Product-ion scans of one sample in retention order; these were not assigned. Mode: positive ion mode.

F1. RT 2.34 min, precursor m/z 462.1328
strong (>30%): 195.0583 270.0548 288.0676 462.1327
medium (5-30%): 108.0004 138.0281 163.0060 196.0606 271.0595 289.0720 416.1240 417.1267 459.1401 459.1712 460.1603
weak (<5%): 110.0262 120.0378 166.0655 177.0679 249.0691 260.1022 272.0625 286.0853 290.0851 306.1154 444.1198 459.2335 460.2289

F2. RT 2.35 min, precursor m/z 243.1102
strong (>30%): 83.9951 86.0471 98.9294 186.0614 214.0590 229.0840
medium (5-30%): 103.0085 107.0282 108.0022 116.9431 123.0018 123.9999 132.0634 134.0545 134.9578 136.0358 144.0437 158.0610 160.0434 184.0453 187.0676 197.0968 198.0641 201.0462 215.0634 230.0562 231.0645 241.0723

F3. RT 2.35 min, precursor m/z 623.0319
strong (>30%): 477.9828 540.0025 558.0131 623.0314
medium (5-30%): 163.0058 195.0585 289.9253 331.9382 351.9456 393.9584 413.9663 415.9608 455.9799 475.9866 541.0036
weak (<5%): 353.9414

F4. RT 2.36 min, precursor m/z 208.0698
strong (>30%): 122.0193 147.0318 162.0572 208.0695
medium (5-30%): 91.0056 119.0061 120.0392 123.0224 132.0429 133.0122 134.0211 135.0282 135.0542 136.0359 146.0235 147.0078 148.0385 150.0197 150.0551 152.0348 160.0408 164.0383 164.0724 176.0360 178.0542 192.0728 206.0524 206.0892

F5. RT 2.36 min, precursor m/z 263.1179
strong (>30%): 120.0389
medium (5-30%): 80.9843 98.0502 103.0086 107.9995 116.0283 127.0473 134.0226 135.0076 135.0493 137.0231 148.0386 152.0363 160.0419 162.0591 163.0067 164.0387 174.0576 178.0529 188.0428 202.0565 204.0735 207.0373 216.0760 218.0892 261.1068 261.1432 263.1195

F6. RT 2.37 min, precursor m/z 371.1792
strong (>30%): 147.0074 195.0587
medium (5-30%): 83.9957 86.0474 110.0268 129.0267 138.0288 139.0323 144.9906 147.0409 148.0377 162.0233 163.0058 176.0364 177.0223 177.0698 178.0325 196.0630 197.1008 223.0834 354.1157 369.1370
weak (<5%): 95.9992 121.0467 148.0120 214.0820 326.1227 352.1301

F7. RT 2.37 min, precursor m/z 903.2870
strong (>30%): 195.0588
medium (5-30%): 163.0049 196.0625 283.0411 325.0561 343.0704 515.1193 517.1297
weak (<5%): 136.9867 147.0394 164.0105 177.0254 217.0454 233.0196 301.0543 326.0606 341.0519 344.0760 355.0883 372.1728 407.0877 497.1056 499.1137 500.1337 516.1196 518.1337 900.3057 901.2902

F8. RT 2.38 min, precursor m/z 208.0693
strong (>30%): 122.0189 208.0697
medium (5-30%): 120.0388 123.0236 133.0133 134.0219 146.0234 147.0078 147.0309 148.0386 150.0564 151.0282 152.0353 160.0423 162.0578 178.0531 190.0576 206.0889
weak (<5%): 106.0220 133.0355 135.0272 138.0172 149.0101 149.0450 150.0211 162.0213 164.0358 206.0565

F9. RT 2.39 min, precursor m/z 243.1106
strong (>30%): 83.9952 86.0474 98.9293 116.9444 123.0029 186.0623 214.0611 229.0851
medium (5-30%): 103.0101 108.0015 109.0055 125.0033 132.0618 134.0236 134.9590 144.0433 158.0621 164.0356 184.0703 185.0767 187.0717 188.0382 215.0627 226.0611 228.0785 230.0553 241.0757 241.1119

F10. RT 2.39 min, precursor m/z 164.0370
strong (>30%): 120.0033 133.0133 134.0206 146.0230 162.0205 164.0372
medium (5-30%): 79.0047 88.9907 91.0075 95.9988 104.0063 106.0208 107.9988 118.0212 120.0410 121.0105 121.0381 122.0189 123.0264 123.9982 126.9880 133.0358 135.9996 136.0368 147.0293 148.0400 149.0099 162.0578

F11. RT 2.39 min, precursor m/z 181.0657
strong (>30%): 135.0534
medium (5-30%): 80.9836 98.9316 107.0165 108.0255 109.0315 110.0192 111.0106 121.0351 122.0432 125.0298 136.0587
weak (<5%): 82.0151 115.9872 117.0148 122.0218 123.0142 124.9916 133.0129 133.0354 139.0235 143.9600 147.0337 148.0379 149.0463 152.0349 163.0554 179.0568

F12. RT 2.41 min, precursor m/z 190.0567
strong (>30%): 144.0444 146.0230 188.0771 190.0567
medium (5-30%): 80.9823 91.0064 94.0183 95.0027 107.0288 108.0013 109.0080 122.0194 123.0252 130.0266 131.0330 133.0139 134.0199 138.0272 145.0492 146.0569 147.0315 148.0385 160.0416 162.0565 165.0210 172.0427 187.0687 188.0418

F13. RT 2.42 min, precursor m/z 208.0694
strong (>30%): 122.0198 208.0702
medium (5-30%): 123.0252 132.0406 133.0125 134.0207 134.0569 136.0019 136.0374 146.0229 147.0319 147.0525 148.0395 149.0123 149.0712 150.0163 150.0553 151.0258 152.0350 160.0418 162.0580 163.0278 164.0362 178.0560 180.0686 190.0552 206.0516 206.0933

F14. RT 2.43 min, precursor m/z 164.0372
strong (>30%): 133.0137 134.0213 136.0376 146.0236 164.0366
medium (5-30%): 91.0061 94.0180 95.9978 106.0210 108.0022 109.0084 117.0173 118.0238 119.0269 120.0033 120.0392 121.0117 122.0193 126.9860 134.0563 135.0276 146.0598 147.0308 148.0388 149.0104 162.0203 162.0575 162.0905

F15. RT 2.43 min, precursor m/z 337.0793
strong (>30%): 147.0080 163.0051
medium (5-30%): 111.0026 119.0078 120.0412 135.0052 144.9912 148.0098 164.0084 181.0197 195.0592 335.1558
weak (<5%): 110.0280 116.9906 164.0370 166.0526 175.0562 176.0410 181.0662 188.0407 190.0550 196.0653 202.0580 207.0515 230.0557 294.0944 310.1265 335.1234

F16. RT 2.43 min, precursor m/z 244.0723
strong (>30%): 108.0003 123.0037 158.0608 186.0606 214.0590 229.0840 242.0963 244.0743
medium (5-30%): 80.9833 83.9944 107.0286 120.0385 122.0190 134.0210 136.0383 137.0225 173.0497 187.0694 188.0419 200.0418 200.0774 201.0799 226.0623 228.0769 229.0512 230.0867 231.0653 242.0559

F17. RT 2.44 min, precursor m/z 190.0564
strong (>30%): 144.0445 146.0238 147.0305 188.0773 190.0562
medium (5-30%): 79.9995 94.0179 95.0023 107.0297 108.0012 109.0090 122.0195 126.0157 130.0269 131.0336 132.0414 133.0131 134.0212 138.0282 145.0469 148.0387 160.0419 162.0579 165.0212 172.0430 173.0496 187.0671 188.0400

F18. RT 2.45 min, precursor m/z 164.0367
strong (>30%): 121.0348 122.0187 134.0215 136.0372 146.0227 149.0114 162.0207 164.0369
medium (5-30%): 79.0037 88.9904 91.0068 94.0174 106.0196 108.0004 117.0160 118.0225 120.0036 120.0393 121.0106 122.0432 132.0322 133.0153 133.0377 135.0276 147.0291 147.0508 148.0383 162.0584

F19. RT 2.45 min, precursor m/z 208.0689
strong (>30%): 121.0342 122.0195 134.0195 148.0391 150.0558 162.0587 165.0794 190.0586 206.0917 208.0678
medium (5-30%): 80.9842 91.0070 118.0217 120.0389 123.0281 133.0144 133.0415 134.0473 136.0396 146.0240 147.0060 147.0307 151.0638 152.0341 160.0405 178.0562 189.0242 206.0503

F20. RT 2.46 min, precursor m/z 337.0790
strong (>30%): 147.0073
medium (5-30%): 119.0079 148.0112 163.0057
weak (<5%): 91.0074 98.0511 110.0272 111.0003 120.0106 120.0391 123.0038 130.0261 135.0046 136.0375 137.0187 144.9939 152.0346 162.0232 164.0071 165.0206 176.0400 178.0568 181.0190 188.0405 190.0596 195.0587 335.1441 335.1817

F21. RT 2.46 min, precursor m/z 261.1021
strong (>30%): 98.9294 116.9443 120.0398 259.0889 261.1044
medium (5-30%): 134.0210 134.9576 136.0386 144.0440 150.0560 152.0346 152.9713 160.0419 170.0362 171.0603 172.0428 174.0582 187.0916 188.0440 188.0760 198.0271 200.0783 202.0576 215.0934 216.0777 218.0542 244.0722 259.1245

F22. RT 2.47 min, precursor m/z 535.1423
strong (>30%): 195.0584
medium (5-30%): 110.0272 136.9847 147.0080 163.0049 196.0614 215.0076 283.0407 325.0563 326.0586 532.1937 533.2188
weak (<5%): 138.0253 148.0123 164.0076 166.0602 183.0824 187.0105 197.0983 249.0983 265.0270 297.0551 301.0535 340.1077 341.0505 342.0858 342.1203 518.2333

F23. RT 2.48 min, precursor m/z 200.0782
strong (>30%): 105.0258
medium (5-30%): 79.0036 98.9293 103.0100 106.0297 116.9440 184.0442 200.0784
weak (<5%): 80.9827 95.0033 95.9978 104.0130 104.9988 108.0009 115.0112 128.0229 130.0247 134.0215 134.9586 144.0441 152.9722 156.0408 172.0466 183.0376 185.0415 186.0570 198.0275 198.0627

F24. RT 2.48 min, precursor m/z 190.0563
strong (>30%): 144.0441 165.0219 188.0771 190.0572
medium (5-30%): 80.9836 91.0060 95.0026 106.0213 107.0292 107.9994 109.0100 117.0159 122.0204 130.0253 131.0333 132.0437 133.0145 134.0202 137.0230 145.0471 146.0232 147.0309 148.0389 160.0416 162.0583 172.0434 187.0687 188.0412

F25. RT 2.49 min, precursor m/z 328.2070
strong (>30%): 229.1299 326.1241
medium (5-30%): 70.0113 72.0283 107.0295 108.0019 120.0385 136.0379 148.0397 152.0350 163.0058 169.1020 176.0392 178.0552 183.0810 215.1106 230.1327 240.0768 242.0939 243.0996 256.0764 266.0917 268.1006 271.0864 284.1089 310.1302 312.1064 326.0894

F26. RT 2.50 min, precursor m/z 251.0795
strong (>30%): 146.0234 159.0569 161.0368 173.0392 185.0409 187.0560 215.0550
medium (5-30%): 121.0345 132.0301 134.0210 135.0519 136.0384 145.0407 147.0107 150.0190 159.0217 160.0280 162.0581 163.0050 164.0369 174.0268 174.0567 189.0416 190.0540 192.0334 203.0546 204.0721 249.1115

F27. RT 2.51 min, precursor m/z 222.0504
strong (>30%): 133.0136 148.0397 176.0392
medium (5-30%): 108.0001 120.0031 120.0391 122.0200 134.0209 144.0441 146.0226 148.0034 149.0441 158.0257 159.0328 177.0434
weak (<5%): 103.0097 121.0104 130.0263 132.0066 136.0383 147.0307 149.0105 150.0168 160.0413 162.0210 165.0318 174.0605 220.0719

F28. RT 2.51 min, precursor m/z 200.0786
strong (>30%): 105.0253
medium (5-30%): 79.0043 98.9294 103.0094 106.0297 116.9445 200.0791
weak (<5%): 71.9001 95.9983 104.9995 115.0109 132.0401 133.0119 134.9580 144.0442 146.0240 157.0456 158.0299 159.0328 160.0408 171.0670 172.0444 174.0584 183.0355 184.0426 185.0409 187.0713 198.0267

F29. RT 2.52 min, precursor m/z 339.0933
strong (>30%): 147.0077
medium (5-30%): 119.0075 123.0031 148.0122 163.0052 268.0399
weak (<5%): 91.0057 95.9984 103.0086 110.0265 111.0022 120.0394 130.0253 135.0068 144.0452 144.9916 146.0234 146.0616 164.0384 165.0211 166.0532 171.0598 174.0594 178.0587 195.0599 282.0933 294.0985 337.1151

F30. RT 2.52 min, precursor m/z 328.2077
strong (>30%): 70.0124 229.1306 326.1245
medium (5-30%): 98.0516 107.0297 120.0381 134.0217 136.0385 148.0403 149.0273 162.0600 163.0055 169.1009 176.0431 183.1205 187.0662 202.0584 240.0793 242.0946 254.0903 256.0750 257.0818 270.0924 284.1105 286.0918 300.0654 310.0930 312.1056

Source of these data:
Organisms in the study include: Paenibacillus peoriae KCTC 3763, Pseudomonas fluorescens
Instrument: impact HD
Preparation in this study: Extraction with 50% methanol-water; UPLC with Kinetex 1.7 um C18 column (50x2.1 mm); Bruker Maxis Impact Q-TOF, ESI positive mode, MS/MS.
Time: day 2
Material: ground coffee culture extract
Extract: 50% methanol in water
Study: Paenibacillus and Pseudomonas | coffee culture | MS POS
